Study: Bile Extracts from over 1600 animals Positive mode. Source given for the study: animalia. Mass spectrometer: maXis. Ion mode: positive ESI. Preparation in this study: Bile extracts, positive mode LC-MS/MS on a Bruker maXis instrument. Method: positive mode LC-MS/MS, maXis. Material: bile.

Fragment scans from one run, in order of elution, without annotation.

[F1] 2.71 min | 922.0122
301.0742 = 0.193
301.1488 = 0.010
302.0755 = 0.022
303.0681 = 0.009
427.4871 = 0.006
560.7825 = 0.006
581.0963 = 0.007
585.1949 = 0.007
621.9481 = 0.007
627.9498 = 0.006
677.9725 = 0.018
765.6138 = 0.007
789.9919 = 0.032
790.9654 = 0.011
922.0173 = 1.000

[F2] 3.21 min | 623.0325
269.9395 = 0.053
287.9467 = 0.053
289.9420 = 0.067
329.9621 = 0.045
331.9522 = 0.120
351.9605 = 0.096
353.9565 = 0.052
373.9620 = 0.048
393.9716 = 0.261
395.9625 = 0.052
411.9817 = 0.043
413.9758 = 0.144
415.9706 = 0.172
455.9867 = 0.233
457.9847 = 0.071
475.9930 = 0.227
477.9879 = 0.390
540.0053 = 1.000
541.0095 = 0.117
558.0170 = 0.350
559.0166 = 0.043
623.0319 = 0.898

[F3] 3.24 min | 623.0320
287.9461 = 0.054
289.9442 = 0.079
290.9323 = 0.042
311.9469 = 0.045
329.9567 = 0.056
331.9539 = 0.133
333.9472 = 0.040
351.9594 = 0.107
353.9525 = 0.081
373.9624 = 0.045
393.9702 = 0.239
395.9647 = 0.051
413.9749 = 0.158
415.9686 = 0.128
455.9894 = 0.199
457.9853 = 0.070
475.9938 = 0.236
477.9887 = 0.431
540.0063 = 1.000
541.0121 = 0.116
558.0172 = 0.405
623.0319 = 0.955

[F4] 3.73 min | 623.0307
125.9910 = 0.052
269.9404 = 0.044
287.9445 = 0.058
289.9424 = 0.098
290.9264 = 0.051
291.9358 = 0.052
331.9529 = 0.122
351.9613 = 0.083
353.9554 = 0.046
393.9724 = 0.284
395.9679 = 0.048
413.9770 = 0.177
415.9731 = 0.159
455.9863 = 0.198
457.9823 = 0.066
475.9910 = 0.238
477.9906 = 0.380
478.9867 = 0.049
540.0053 = 1.000
541.0074 = 0.122
558.0165 = 0.311
623.0327 = 0.852

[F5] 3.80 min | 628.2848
183.1341 = 0.018
184.0638 = 0.034
225.0377 = 0.023
237.9830 = 0.021
238.0069 = 0.034
244.1242 = 0.019
255.9804 = 0.024
256.0110 = 0.107
271.9801 = 0.020
441.2957 = 0.019
536.1429 = 0.019
554.2062 = 0.028
556.2585 = 0.025
572.2603 = 0.023
609.2670 = 0.020
610.2758 = 0.090
611.2511 = 0.023
611.2779 = 0.032
612.2949 = 0.021
625.0482 = 0.059
626.2690 = 0.020
628.2875 = 1.000

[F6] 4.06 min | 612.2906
148.0034 = 0.248
184.0763 = 0.085
256.0137 = 0.392
257.0257 = 0.083
441.3024 = 0.080
469.3061 = 0.083
524.2502 = 0.089
538.2590 = 0.123
540.2804 = 0.091
556.2604 = 0.301
557.2754 = 0.115
558.2900 = 0.254
559.2925 = 0.104
570.2540 = 0.084
574.2818 = 0.218
576.2795 = 0.203
592.2673 = 0.149
594.2377 = 0.086
594.2858 = 0.300
595.3003 = 0.093
610.2672 = 0.311
612.2870 = 1.000

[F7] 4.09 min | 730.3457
126.0208 = 0.397
215.1432 = 0.130
251.1808 = 0.122
267.1730 = 0.121
271.2033 = 0.180
297.1873 = 0.105
297.2212 = 0.421
298.2287 = 0.136
365.2782 = 0.245
366.2941 = 0.134
375.2615 = 0.213
393.2810 = 0.275
411.2776 = 0.451
412.2924 = 0.250
500.2770 = 0.106
518.2973 = 0.559
519.2917 = 0.170
520.3031 = 0.146
536.3039 = 1.000
537.3105 = 0.482
538.2925 = 0.113
554.3105 = 0.197

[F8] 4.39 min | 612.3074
148.0030 = 0.413
253.1916 = 0.065
405.2720 = 0.106
415.2575 = 0.056
441.2938 = 0.065
522.2605 = 0.109
536.2524 = 0.050
540.2748 = 0.142
541.2740 = 0.063
558.2824 = 1.000
559.2869 = 0.343
560.2818 = 0.141
571.2578 = 0.118
572.2599 = 0.052
574.2313 = 0.051
576.2920 = 0.379
577.2987 = 0.149
589.2690 = 0.078
594.3028 = 0.272
595.3171 = 0.067
596.2949 = 0.054
610.2756 = 0.445

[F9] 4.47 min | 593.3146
126.0219 = 0.117
148.0025 = 0.187
236.0598 = 0.064
253.1933 = 0.239
264.0896 = 0.110
377.2805 = 0.081
395.2931 = 0.070
502.2972 = 0.488
503.2986 = 0.155
520.3078 = 1.000
521.3105 = 0.344
522.3106 = 0.105
524.2836 = 0.100
538.3190 = 0.279
539.3188 = 0.102
542.2899 = 0.517
543.2897 = 0.084
556.3289 = 0.086
558.2549 = 0.076
560.3015 = 0.361
576.2642 = 0.138
578.3115 = 0.332

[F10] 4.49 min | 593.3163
126.0219 = 0.143
148.0040 = 0.275
236.0595 = 0.090
253.1932 = 0.323
264.0903 = 0.114
321.2566 = 0.117
377.2825 = 0.110
502.2970 = 0.537
503.2998 = 0.192
520.3080 = 1.000
521.3113 = 0.319
522.3117 = 0.107
524.2762 = 0.116
538.3152 = 0.312
539.3221 = 0.110
542.2894 = 0.635
543.2910 = 0.097
556.3276 = 0.090
558.2554 = 0.078
560.3006 = 0.390
576.2673 = 0.183
578.3094 = 0.355

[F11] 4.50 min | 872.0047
253.1927 = 0.071
264.0875 = 0.042
502.2981 = 0.280
503.3021 = 0.127
504.3011 = 0.051
520.3081 = 0.712
521.3134 = 0.209
522.3020 = 0.076
538.3190 = 0.527
539.3230 = 0.174
540.3141 = 0.050
556.3314 = 0.314
557.3328 = 0.113
560.3071 = 0.046
574.3414 = 0.406
575.3415 = 0.127
576.3381 = 0.049
578.3137 = 0.286
579.3200 = 0.081
596.3221 = 1.000
597.3267 = 0.343
598.3241 = 0.121

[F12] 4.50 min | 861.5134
253.1946 = 0.054
264.0891 = 0.044
502.2979 = 0.315
503.2998 = 0.114
504.3109 = 0.042
520.3081 = 0.736
521.3125 = 0.248
522.3071 = 0.092
538.3168 = 1.000
539.3210 = 0.376
540.3199 = 0.105
556.3289 = 0.457
557.3322 = 0.145
558.3279 = 0.038
574.3384 = 0.418
575.3424 = 0.129
576.3365 = 0.037
596.3157 = 0.062
